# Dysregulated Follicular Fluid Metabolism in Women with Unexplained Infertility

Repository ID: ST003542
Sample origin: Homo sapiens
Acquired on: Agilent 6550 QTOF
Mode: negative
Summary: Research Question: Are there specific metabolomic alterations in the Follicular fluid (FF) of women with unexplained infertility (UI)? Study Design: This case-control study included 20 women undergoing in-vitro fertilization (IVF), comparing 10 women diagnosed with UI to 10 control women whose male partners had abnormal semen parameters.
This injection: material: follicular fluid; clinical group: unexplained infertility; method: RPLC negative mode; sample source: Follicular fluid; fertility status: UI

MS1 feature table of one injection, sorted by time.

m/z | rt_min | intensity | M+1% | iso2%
340.985 | 0.20 | 3.1e2 | - | -
236.989 | 0.24 | 3.4e2 | - | -
194.928 | 0.25 | 5.6e2 | - | -
136.866 | 0.25 | 5.1e2 | - | -
202.829 | 0.25 | 3.9e2 | - | -
276.991 | 0.25 | 3.0e2 | - | -
332.918 | 0.27 | 5.1e2 | - | -
232.983 | 0.27 | 3.9e2 | - | -
242.989 | 0.31 | 5.8e2 | - | -
175.839 | 0.31 | 3.6e2 | - | -
176.917 | 0.31 | 3.0e2 | - | -
228.989 | 0.32 | 3.8e2 | - | -
292.899 | 0.32 | 3.6e2 | - | -
242.984 | 0.34 | 5.6e2 | - | -
307.000 | 0.34 | 5.1e2 | - | -
258.764 | 0.34 | 4.5e2 | - | -
304.990 | 0.34 | 3.8e2 | - | -
246.999 | 0.34 | 3.2e2 | - | -
264.991 | 0.36 | 3.6e2 | - | -
208.902 | 0.37 | 1.0e3 | - | -
192.886 | 0.37 | 7.3e2 | - | -
146.986 | 0.37 | 5.7e2 | - | -
252.992 | 0.37 | 3.6e2 | - | -
220.985 | 0.39 | 4.2e2 | - | -
266.800 | 0.39 | 3.8e2 | - | -
204.825 | 0.39 | 3.7e2 | - | -
272.906 | 0.42 | 5.8e2 | - | -
252.945 | 0.42 | 5.1e2 | - | -
222.842 | 0.42 | 4.9e2 | - | -
178.858 | 0.42 | 3.2e2 | - | -
286.993 | 0.42 | 3.0e2 | - | -
258.818 | 0.44 | 5.9e2 | - | -
158.951 | 0.44 | 3.5e2 | - | -
142.993 | 0.44 | 3.5e2 | - | -
286.912 | 0.44 | 3.5e2 | - | -
134.865 | 0.46 | 1.2e3 | - | -
128.034 | 0.46 | 3.3e2 | - | -
110.925 | 0.46 | 2.6e2 | - | -
262.782 | 0.49 | 7.0e2 | - | -
242.984 | 0.49 | 5.8e2 | - | -
232.985 | 0.49 | 3.9e2 | - | -
264.780 | 0.51 | 5.9e2 | - | -
284.997 | 0.51 | 3.8e2 | - | -
314.875 | 0.53 | 7.3e2 | - | -
224.994 | 0.53 | 3.1e2 | - | -
164.926 | 0.54 | 4.7e2 | - | -
292.903 | 0.54 | 4.3e2 | - | -
276.992 | 0.54 | 4.2e2 | - | -
194.988 | 0.56 | 4.4e2 | - | -
207.836 | 0.58 | 6.8e2 | - | -
126.903 | 0.58 | 4.7e2 | - | -
168.990 | 0.58 | 4.1e2 | - | -
264.990 | 0.58 | 3.8e2 | - | -
154.992 | 0.58 | 3.8e2 | - | -
316.876 | 0.58 | 3.7e2 | - | -
250.993 | 0.58 | 3.4e2 | - | -
348.887 | 0.59 | 7.5e2 | - | -
136.864 | 0.59 | 5.8e2 | - | -
286.912 | 0.59 | 3.7e2 | - | -
248.992 | 0.63 | 3.6e2 | - | -
250.898 | 0.63 | 3.0e2 | - | -
256.823 | 0.64 | 5.8e2 | - | -
180.859 | 0.64 | 4.6e2 | - | -
290.985 | 0.64 | 3.7e2 | - | -
230.902 | 0.68 | 7.6e2 | - | -
244.988 | 0.68 | 4.8e2 | - | -
152.994 | 0.68 | 4.3e2 | - | -
197.003 | 0.68 | 3.3e2 | - | -
152.882 | 0.70 | 6.6e2 | - | -
175.839 | 0.70 | 5.9e2 | - | -
252.942 | 0.70 | 5.3e2 | - | -
214.995 | 0.71 | 4.6e2 | - | -
268.911 | 0.73 | 5.5e2 | - | -
130.991 | 0.73 | 5.2e2 | - | -
228.861 | 0.73 | 5.0e2 | - | -
212.855 | 0.73 | 3.2e2 | - | -
331.918 | 0.75 | 6.1e2 | - | -
230.857 | 0.75 | 4.0e2 | - | -
196.985 | 0.75 | 3.8e2 | - | -
186.998 | 0.75 | 3.4e2 | - | -
228.989 | 0.76 | 3.2e2 | - | -
205.838 | 0.78 | 6.9e2 | - | -
254.939 | 0.78 | 6.6e2 | - | -
332.916 | 0.78 | 6.5e2 | - | -
280.987 | 0.78 | 5.3e2 | - | -
170.987 | 0.80 | 6.7e2 | - | -
262.995 | 0.80 | 4.7e2 | - | -
253.823 | 0.81 | 4.4e2 | - | -
210.901 | 0.83 | 6.5e2 | - | -
220.985 | 0.83 | 5.0e2 | - | -
214.924 | 0.83 | 4.5e2 | - | -
220.928 | 0.83 | 3.3e2 | - | -
230.904 | 0.87 | 9.4e2 | - | -
210.932 | 0.87 | 8.5e2 | - | -
260.784 | 0.87 | 4.8e2 | - | -
200.920 | 0.87 | 3.7e2 | - | -
134.866 | 0.88 | 1.4e3 | - | -
310.882 | 0.88 | 5.8e2 | - | -
230.985 | 0.88 | 5.6e2 | - | -
186.872 | 0.88 | 4.4e2 | - | -
177.844 | 0.88 | 4.4e2 | - | -
276.991 | 0.88 | 3.0e2 | - | -
377.085 | 0.88 | 2.5e2 | - | -
218.988 | 0.90 | 6.5e2 | - | -
313.879 | 0.90 | 4.1e2 | - | -
232.982 | 0.90 | 2.9e2 | - | -
280.983 | 0.92 | 5.7e2 | - | -
306.998 | 0.92 | 4.4e2 | - | -
258.922 | 0.92 | 3.7e2 | - | -
168.948 | 0.93 | 5.6e2 | - | -
194.929 | 0.93 | 5.5e2 | - | -
136.863 | 0.93 | 5.0e2 | - | -
340.984 | 0.93 | 2.7e2 | - | -
154.947 | 0.95 | 1.1e3 | - | -
115.920 | 0.95 | 5.6e2 | - | -
308.999 | 0.95 | 3.4e2 | - | -
172.957 | 0.97 | 8.6e2 | - | -
242.985 | 0.98 | 4.0e2 | - | -
172.992 | 1.22 | 3.1e3 | - | -
243.061 | 1.22 | 1.8e3 | - | -
124.010 | 1.22 | 1.7e3 | - | -
135.030 | 1.28 | 3.0e3 | - | -
427.098 | 1.28 | 2.9e3 | - | -
313.020 | 1.28 | 2.7e3 | - | -
428.937 | 1.28 | 2.0e3 | - | -
146.044 | 1.28 | 1.9e3 | - | -
368.983 | 1.28 | 1.8e3 | - | -
426.940 | 1.28 | 1.6e3 | - | -
646.794 | 1.36 | 3.7e3 | - | -
704.753 | 1.36 | 3.6e3 | - | -
656.202 | 1.36 | 3.4e3 | - | -
584.842 | 1.36 | 3.2e3 | - | -
702.756 | 1.36 | 3.1e3 | - | -
109.029 | 1.36 | 3.1e3 | - | -
474.916 | 1.36 | 3.0e3 | - | -
762.712 | 1.36 | 3.0e3 | - | -
486.895 | 1.36 | 2.8e3 | - | -
484.899 | 1.36 | 2.3e3 | - | -
424.053 | 1.36 | 2.2e3 | - | -
137.029 | 1.36 | 2.2e3 | - | -
111.008 | 1.36 | 2.2e3 | - | -
590.831 | 1.36 | 1.7e3 | - | -
188.009 | 1.36 | 1.6e3 | - | -
191.054 | 1.36 | 1.2e3 | - | -
153.017 | 1.42 | 4.2e3 | - | -
644.798 | 1.42 | 4.0e3 | - | -
230.994 | 1.42 | 3.8e3 | - | -
202.107 | 1.42 | 3.5e3 | - | -
552.896 | 1.42 | 3.4e3 | - | -
612.853 | 1.42 | 3.2e3 | - | -
170.833 | 1.42 | 3.1e3 | - | -
171.066 | 1.42 | 3.1e3 | - | -
621.090 | 1.42 | 3.0e3 | - | -
261.087 | 1.42 | 3.0e3 | - | -
199.006 | 1.42 | 2.8e3 | - | -
195.051 | 1.42 | 2.4e3 | - | -
121.028 | 1.42 | 2.2e3 | - | -
480.014 | 1.42 | 2.2e3 | - | -
217.107 | 1.42 | 2.1e3 | - | -
623.087 | 1.42 | 2.1e3 | - | -
168.835 | 1.42 | 2.0e3 | - | -
679.048 | 1.42 | 2.0e3 | - | -
224.980 | 1.42 | 2.0e3 | - | -
648.792 | 1.42 | 1.9e3 | - | -
261.041 | 1.42 | 1.3e3 | - | -
476.989 | 1.42 | 1.2e3 | - | -
223.056 | 1.42 | 1.2e3 | - | -
482.010 | 1.42 | 1.2e3 | - | -
118.029 | 1.42 | 9.7e2 | - | -
478.924 | 1.52 | 4.1e3 | - | -
294.814 | 1.52 | 3.5e3 | - | -
476.925 | 1.52 | 3.2e3 | - | -
352.772 | 1.52 | 2.9e3 | - | -
142.064 | 1.52 | 2.6e3 | - | -
502.940 | 1.52 | 2.5e3 | - | -
410.731 | 1.52 | 2.4e3 | - | -
213.020 | 1.52 | 2.4e3 | - | -
480.924 | 1.52 | 2.2e3 | - | -
350.775 | 1.52 | 2.2e3 | - | -
318.830 | 1.52 | 2.1e3 | - | -
536.884 | 1.52 | 2.0e3 | - | -
178.896 | 1.52 | 2.0e3 | - | -
324.761 | 1.52 | 1.9e3 | - | -
354.769 | 1.52 | 1.8e3 | - | -
571.131 | 1.52 | 1.8e3 | - | -
136.891 | 1.52 | 1.8e3 | - | -
446.980 | 1.52 | 1.8e3 | - | -
296.812 | 1.52 | 1.7e3 | - | -
425.154 | 1.52 | 1.6e3 | - | -
412.728 | 1.52 | 1.4e3 | - | -
538.880 | 1.52 | 1.2e3 | - | -
320.829 | 1.52 | 8.6e2 | - | -
187.097 | 1.58 | 3.5e3 | - | -
297.998 | 1.58 | 2.4e3 | - | -
287.952 | 1.58 | 1.1e3 | - | -
346.988 | 1.58 | 1.0e3 | - | -
259.026 | 1.58 | 9.3e2 | - | -
286.986 | 1.58 | 9.0e2 | - | -
204.991 | 1.58 | 8.3e2 | - | -
260.992 | 1.58 | 8.0e2 | - | -
296.849 | 1.58 | 7.3e2 | - | -
144.045 | 1.64 | 1.8e3 | - | -
214.836 | 1.64 | 4.8e2 | - | -
156.911 | 1.69 | 3.5e3 | - | -
216.908 | 1.69 | 2.4e3 | - | -
371.946 | 1.69 | 2.3e3 | - | -
369.948 | 1.69 | 2.0e3 | - | -
429.903 | 1.69 | 1.5e3 | - | -
125.017 | 1.69 | 1.5e3 | - | -
254.986 | 1.69 | 9.2e2 | - | -
254.032 | 1.69 | 8.9e2 | - | -
264.992 | 1.69 | 7.0e2 | - | -
243.123 | 1.69 | 5.0e2 | - | -
204.039 | 1.73 | 2.0e3 | - | -
140.917 | 1.73 | 7.9e2 | - | -
199.097 | 1.73 | 7.8e2 | - | -
236.911 | 1.73 | 3.3e2 | - | -
137.025 | 1.79 | 5.3e2 | - | -
110.909 | 1.84 | 8.0e2 | - | -
237.972 | 1.84 | 6.2e2 | - | -
223.839 | 1.84 | 5.9e2 | - | -
128.997 | 1.84 | 5.3e2 | - | -
264.780 | 1.86 | 9.4e2 | - | -
260.785 | 1.86 | 8.3e2 | - | -
198.924 | 1.86 | 4.5e2 | - | -
341.002 | 1.86 | 4.5e2 | - | -
322.739 | 1.86 | 4.1e2 | - | -
228.842 | 1.87 | 1.4e3 | - | -
230.839 | 1.87 | 1.1e3 | - | -
158.919 | 1.87 | 6.7e2 | - | -
330.918 | 1.87 | 5.5e2 | - | -
142.948 | 1.87 | 5.2e2 | - | -
134.917 | 1.87 | 4.8e2 | - | -
192.880 | 1.87 | 4.7e2 | - | -
208.985 | 1.87 | 4.4e2 | - | -
401.000 | 1.87 | 3.6e2 | - | -
132.868 | 1.89 | 3.0e3 | - | -
134.865 | 1.89 | 3.0e3 | - | -
201.134 | 1.89 | 1.8e3 | - | -
248.111 | 1.89 | 1.7e3 | - | -
149.096 | 1.89 | 1.4e3 | - | -
136.862 | 1.89 | 1.1e3 | - | -
138.920 | 1.89 | 1.1e3 | - | -
346.992 | 1.89 | 9.7e2 | - | -
199.000 | 1.89 | 6.6e2 | - | -
180.063 | 1.89 | 6.0e2 | - | -
173.841 | 1.89 | 5.6e2 | - | -
164.927 | 1.89 | 4.8e2 | - | -
320.742 | 1.89 | 4.5e2 | - | -
212.893 | 1.89 | 4.2e2 | - | -
165.837 | 1.89 | 3.7e2 | - | -
159.860 | 1.89 | 3.5e2 | - | -
172.097 | 1.91 | 8.6e2 | - | -
102.055 | 1.91 | 8.1e2 | - | -
146.985 | 1.91 | 7.2e2 | - | -
238.855 | 1.91 | 5.4e2 | - | -
240.991 | 1.91 | 4.9e2 | - | -
176.998 | 1.91 | 4.6e2 | - | -
156.075 | 1.91 | 4.5e2 | - | -
281.070 | 1.91 | 4.5e2 | - | -
278.989 | 1.91 | 4.4e2 | - | -
206.860 | 1.91 | 4.2e2 | - | -
288.796 | 1.91 | 3.3e2 | - | -
170.883 | 1.95 | 4.1e3 | - | -
132.885 | 1.95 | 2.1e3 | - | -
172.879 | 1.95 | 1.5e3 | - | -
267.966 | 1.95 | 9.1e2 | - | -
315.004 | 1.95 | 8.2e2 | - | -
344.996 | 1.95 | 4.6e2 | - | -
182.988 | 1.95 | 4.5e2 | - | -
333.112 | 1.95 | 4.2e2 | - | -
350.988 | 1.95 | 3.9e2 | - | -
178.993 | 1.95 | 3.6e2 | - | -
202.802 | 1.95 | 2.9e2 | - | -
424.995 | 1.95 | 2.8e2 | - | -
312.882 | 2.00 | 8.6e2 | - | -
162.999 | 2.00 | 5.2e2 | - | -
310.879 | 2.00 | 4.9e2 | - | -
326.990 | 2.00 | 4.8e2 | - | -
242.987 | 2.03 | 9.1e2 | - | -
525.069 | 2.03 | 8.6e2 | - | -
527.065 | 2.03 | 7.2e2 | - | -
140.994 | 2.03 | 4.4e2 | - | -
724.211 | 2.03 | 4.4e2 | - | -
560.150 | 2.03 | 4.2e2 | - | -
239.013 | 2.03 | 4.2e2 | - | -
168.041 | 2.05 | 4.1e3 | - | -
352.025 | 2.05 | 3.6e3 | - | -
607.132 | 2.05 | 2.8e3 | 24 | 81
302.100 | 2.05 | 2.6e3 | - | -
467.943 | 2.05 | 2.6e3 | - | -
411.984 | 2.05 | 1.4e3 | - | -
469.941 | 2.05 | 1.4e3 | - | -
183.101 | 2.05 | 1.1e3 | - | -
401.970 | 2.05 | 9.1e2 | - | -
171.006 | 2.05 | 8.3e2 | - | -
669.085 | 2.05 | 7.4e2 | - | -
725.046 | 2.05 | 7.4e2 | - | -
491.103 | 2.05 | 7.2e2 | - | -
525.901 | 2.05 | 7.1e2 | - | -
403.969 | 2.05 | 6.4e2 | - | -
585.019 | 2.05 | 6.4e2 | - | -
611.131 | 2.05 | 5.0e2 | - | -
748.202 | 2.05 | 4.4e2 | - | -
197.003 | 2.05 | 4.0e2 | - | -
193.086 | 2.05 | 3.6e2 | - | -
447.060 | 2.05 | 2.7e2 | - | -
407.988 | 2.06 | 3.6e3 | 19 | 90
549.174 | 2.06 | 2.8e3 | 23 | 30
152.995 | 2.06 | 2.3e3 | - | -
494.193 | 2.06 | 2.3e3 | - | -
465.946 | 2.06 | 1.9e3 | - | -
116.927 | 2.06 | 1.9e3 | - | -
665.091 | 2.06 | 1.7e3 | - | -
300.036 | 2.06 | 1.6e3 | - | -
667.087 | 2.06 | 1.5e3 | - | -
502.194 | 2.06 | 1.1e3 | - | -
459.930 | 2.06 | 8.1e2 | - | -
204.988 | 2.06 | 7.6e2 | - | -
461.926 | 2.06 | 7.4e2 | - | -
316.006 | 2.06 | 6.8e2 | - | -
552.153 | 2.06 | 6.4e2 | - | -
723.048 | 2.06 | 6.3e2 | - | -
527.902 | 2.06 | 6.1e2 | - | -
130.992 | 2.06 | 6.0e2 | - | -
551.062 | 2.06 | 5.7e2 | - | -
202.826 | 2.06 | 4.6e2 | - | -
324.993 | 2.06 | 4.2e2 | - | -
583.860 | 2.06 | 3.7e2 | - | -
425.957 | 2.06 | 3.0e2 | - | -
198.921 | 2.06 | 2.8e2 | - | -
157.085 | 2.08 | 1.0e3 | - | -
201.109 | 2.08 | 1.0e3 | - | -
412.016 | 2.08 | 9.7e2 | - | -
489.106 | 2.08 | 9.7e2 | - | -
315.011 | 2.08 | 8.6e2 | - | -
174.044 | 2.08 | 6.8e2 | - | -
204.824 | 2.08 | 6.1e2 | - | -
189.982 | 2.08 | 6.1e2 | - | -
547.063 | 2.08 | 5.6e2 | - | -
491.962 | 2.08 | 4.7e2 | - | -
176.042 | 2.08 | 4.6e2 | - | -
374.996 | 2.08 | 3.1e2 | - | -
262.782 | 2.10 | 1.3e3 | - | -
287.011 | 2.10 | 7.9e2 | - | -
127.051 | 2.10 | 7.1e2 | - | -
192.987 | 2.10 | 5.5e2 | - | -
195.048 | 2.10 | 5.4e2 | - | -
376.166 | 2.10 | 4.2e2 | - | -
112.985 | 2.10 | 3.9e2 | - | -
165.040 | 2.10 | 2.9e2 | - | -
192.989 | 2.14 | 9.1e2 | - | -
304.985 | 2.14 | 5.9e2 | - | -
229.108 | 2.14 | 3.2e2 | - | -
146.024 | 2.14 | 3.2e2 | - | -
256.992 | 2.14 | 2.9e2 | - | -
357.038 | 2.18 | 7.1e2 | - | -
205.838 | 2.18 | 6.5e2 | - | -
358.993 | 2.18 | 5.8e2 | - | -
348.994 | 2.18 | 5.2e2 | - | -
228.986 | 2.18 | 5.1e2 | - | -
191.981 | 2.18 | 5.0e2 | - | -
178.993 | 2.18 | 4.4e2 | - | -
357.041 | 2.20 | 6.4e2 | - | -
180.986 | 2.20 | 6.3e2 | - | -
247.097 | 2.20 | 4.5e2 | - | -
204.064 | 2.20 | 4.1e2 | - | -
351.102 | 2.20 | 3.9e2 | - | -
289.007 | 2.20 | 3.9e2 | - | -
159.101 | 2.21 | 1.4e3 | - | -
132.920 | 2.21 | 1.1e3 | - | -
268.988 | 2.21 | 4.6e2 | - | -
454.080 | 2.21 | 4.6e2 | - | -
224.977 | 2.21 | 4.3e2 | - | -
252.990 | 2.21 | 3.5e2 | - | -
214.853 | 2.21 | 3.4e2 | - | -
204.085 | 2.21 | 2.6e2 | - | -
353.007 | 2.23 | 9.4e2 | - | -
300.997 | 2.23 | 6.6e2 | - | -
199.002 | 2.23 | 6.0e2 | - | -
129.052 | 2.23 | 5.1e2 | - | -
134.917 | 2.23 | 4.7e2 | - | -
222.841 | 2.23 | 4.6e2 | - | -
207.101 | 2.23 | 3.5e2 | - | -
285.081 | 2.23 | 3.4e2 | - | -
170.944 | 2.23 | 3.4e2 | - | -
253.823 | 2.23 | 3.2e2 | - | -
110.908 | 2.25 | 1.1e3 | - | -
356.995 | 2.25 | 6.2e2 | - | -
158.892 | 2.25 | 6.0e2 | - | -
177.842 | 2.25 | 5.7e2 | - | -
308.996 | 2.25 | 4.6e2 | - | -
350.109 | 2.25 | 3.8e2 | - | -
125.873 | 2.25 | 3.4e2 | - | -
230.989 | 2.26 | 6.9e2 | - | -
243.129 | 2.26 | 6.6e2 | - | -
187.001 | 2.26 | 5.9e2 | - | -
245.138 | 2.26 | 4.6e2 | - | -
284.997 | 2.26 | 4.3e2 | - | -
144.065 | 2.26 | 4.2e2 | - | -
